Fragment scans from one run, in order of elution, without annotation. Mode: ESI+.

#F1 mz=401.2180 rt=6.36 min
- dominant [>60%]: 352.6754 399.3077
- major [25-60%]: 353.1800 354.1761
- minor [5-25%]: 115.9539 163.0706 337.9896 347.9890 353.6817 389.7010

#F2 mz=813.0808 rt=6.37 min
- dominant [>60%]: 505.3339 813.0861
- major [25-60%]: 175.1265 247.8214 273.1871 344.9048 380.2412 389.2442 447.3031 525.3546

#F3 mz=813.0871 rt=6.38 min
- dominant [>60%]: 115.0680 117.0857 186.1209 389.2515 583.3953 679.4586 811.5852
- major [25-60%]: 175.1348 447.3005 737.5026

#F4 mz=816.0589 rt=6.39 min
- dominant [>60%]: 816.0634
- minor [5-25%]: 813.0753 813.5762 813.6411 814.5503
- trace [<5%]: 157.1003 175.1297 215.1436 233.1758 273.1850

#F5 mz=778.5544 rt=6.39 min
- dominant [>60%]: 117.0866
- major [25-60%]: 108.0773 157.1201 175.1266 233.1742
- minor [5-25%]: 87.0391 159.1332 291.2099 409.2627 663.4541

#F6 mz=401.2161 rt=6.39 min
- dominant [>60%]: 352.6805 399.3097
- major [25-60%]: 353.6741
- minor [5-25%]: 115.9577 163.0723 314.3250 353.1810 354.6726 357.9911 378.0079

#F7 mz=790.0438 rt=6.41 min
- dominant [>60%]: 117.0847 137.1030 175.1294 233.1727
- major [25-60%]: 124.0826 166.1238 204.1526 663.4549
- minor [5-25%]: 115.0697 157.1187

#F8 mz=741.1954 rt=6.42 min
- dominant [>60%]: 117.0857 299.0589 503.1052
- major [25-60%]: 108.0814 175.1313 233.1721 300.0597 359.0278 429.0893 504.1030

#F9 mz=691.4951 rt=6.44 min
- dominant [>60%]: 687.8042
- major [25-60%]: 117.0855 175.1304 687.4691 688.1383 688.4675
- minor [5-25%]: 108.0811 166.1261 233.1683 447.3039

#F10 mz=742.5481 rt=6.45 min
- dominant [>60%]: 117.0855 175.1289
- major [25-60%]: 115.0703 137.1026 166.1275 195.1456 233.1767 262.2493 409.2632
- minor [5-25%]: 157.1196

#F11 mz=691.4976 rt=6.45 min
- dominant [>60%]: 687.8062
- major [25-60%]: 117.0850 175.1283 233.1773 687.4598 688.1392
- minor [5-25%]: 215.1518 291.2166 292.2208 505.3394

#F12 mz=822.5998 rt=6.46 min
- dominant [>60%]: 117.0852 175.1284 233.1724
- major [25-60%]: 87.0396 108.0799 137.1010 166.1230 262.1949 291.2166
- minor [5-25%]: 224.1689

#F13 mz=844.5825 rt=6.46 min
- dominant [>60%]: 844.5814
- minor [5-25%]: 87.0381 117.0852 175.1337 233.1727 545.3568 608.0575 840.6560 841.5914 842.2443

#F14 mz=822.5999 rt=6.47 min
- dominant [>60%]: 117.0849 175.1299 233.1723
- major [25-60%]: 101.0902 157.1174 166.1260 204.1527 262.1948 291.2170
- minor [5-25%]: 137.1034

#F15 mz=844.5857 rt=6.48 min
- dominant [>60%]: 844.5800
- minor [5-25%]: 840.6539 841.6171 841.9163 842.5911
- trace [<5%]: 99.0715 115.0710 117.0868 679.4586 841.6595

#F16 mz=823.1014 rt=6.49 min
- dominant [>60%]: 117.0862 175.1287 233.1740
- major [25-60%]: 108.0812 115.0704 137.1030 157.1166 204.1519 291.2143
- minor [5-25%]: 262.1951

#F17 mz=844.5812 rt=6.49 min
- dominant [>60%]: 844.5833
- minor [5-25%]: 842.6036
- trace [<5%]: 99.0761 117.0854 365.1324 679.4568 840.6545 841.9020 842.1016 842.2543

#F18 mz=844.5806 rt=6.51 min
- dominant [>60%]: 844.5804
- minor [5-25%]: 842.0986 842.6035
- trace [<5%]: 175.1326 186.1221 215.1412 621.4275 840.6619 841.5777 841.6048

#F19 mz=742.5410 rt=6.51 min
- dominant [>60%]: 117.0859 175.1310
- major [25-60%]: 108.0797 137.1038 233.1718
- minor [5-25%]: 99.0750 115.0694 166.1276 291.2096 739.5942

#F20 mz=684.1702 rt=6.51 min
- dominant [>60%]: 108.0789 117.0848 175.1307
- major [25-60%]: 87.0381 166.1237 224.1691 233.1742 365.1339 366.1413 367.1395

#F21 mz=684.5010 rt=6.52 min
- dominant [>60%]: 108.0811 117.0867 175.1293 366.1396
- major [25-60%]: 101.0916 137.1040 157.1198 233.1710 291.2212 367.1418

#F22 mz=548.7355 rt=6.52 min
- dominant [>60%]: 108.0804 117.0857 137.1019
- major [25-60%]: 79.0593 99.0746 115.0688 157.1172 233.1728
- minor [5-25%]: 175.1339 291.2191

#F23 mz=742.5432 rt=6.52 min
- dominant [>60%]: 108.0806 117.0865 175.1306 233.1720
- major [25-60%]: 115.0706 204.1483
- minor [5-25%]: 99.0737 101.0898 195.1445 349.2712

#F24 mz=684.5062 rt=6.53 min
- dominant [>60%]: 117.0862 175.1306 233.1699
- major [25-60%]: 108.0804 115.0702 137.1018 166.1228 291.2178
- minor [5-25%]: 87.0374 195.1453

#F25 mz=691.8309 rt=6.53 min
- dominant [>60%]: 108.0805 117.0856 175.1291 233.1759
- major [25-60%]: 87.0374 99.0753 157.1146 195.1462 215.1466 688.1473

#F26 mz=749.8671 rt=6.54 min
- dominant [>60%]: 117.0858
- major [25-60%]: 101.0908 137.1024 157.1198 175.1282 186.1207 215.1438 233.1758 273.1847 283.2586

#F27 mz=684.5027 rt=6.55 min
- dominant [>60%]: 117.0861
- major [25-60%]: 137.1012 175.1297 233.1740
- minor [5-25%]: 99.0731 101.0907 108.0801 115.0703 166.1242 291.2154

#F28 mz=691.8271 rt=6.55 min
- dominant [>60%]: 117.0851 175.1287
- major [25-60%]: 81.0243 87.0373 108.0802 137.1030 195.1455 233.1708 291.2183
- minor [5-25%]: 234.1758

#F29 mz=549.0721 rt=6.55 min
- dominant [>60%]: 108.0801 117.0858 175.1294
- major [25-60%]: 99.0727 115.0694 137.0983 233.1693 262.2532 337.0970
- minor [5-25%]: 195.1446

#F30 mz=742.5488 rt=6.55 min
- dominant [>60%]: 117.0866 175.1291
- major [25-60%]: 99.0739 108.0802 115.0690 137.1020 166.1241 233.1734
- minor [5-25%]: 157.1200 291.2174

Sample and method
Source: Homo sapiens
MS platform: maXis
Sample: material: skin; clinical group: healthy
Study: DrugMetabolism
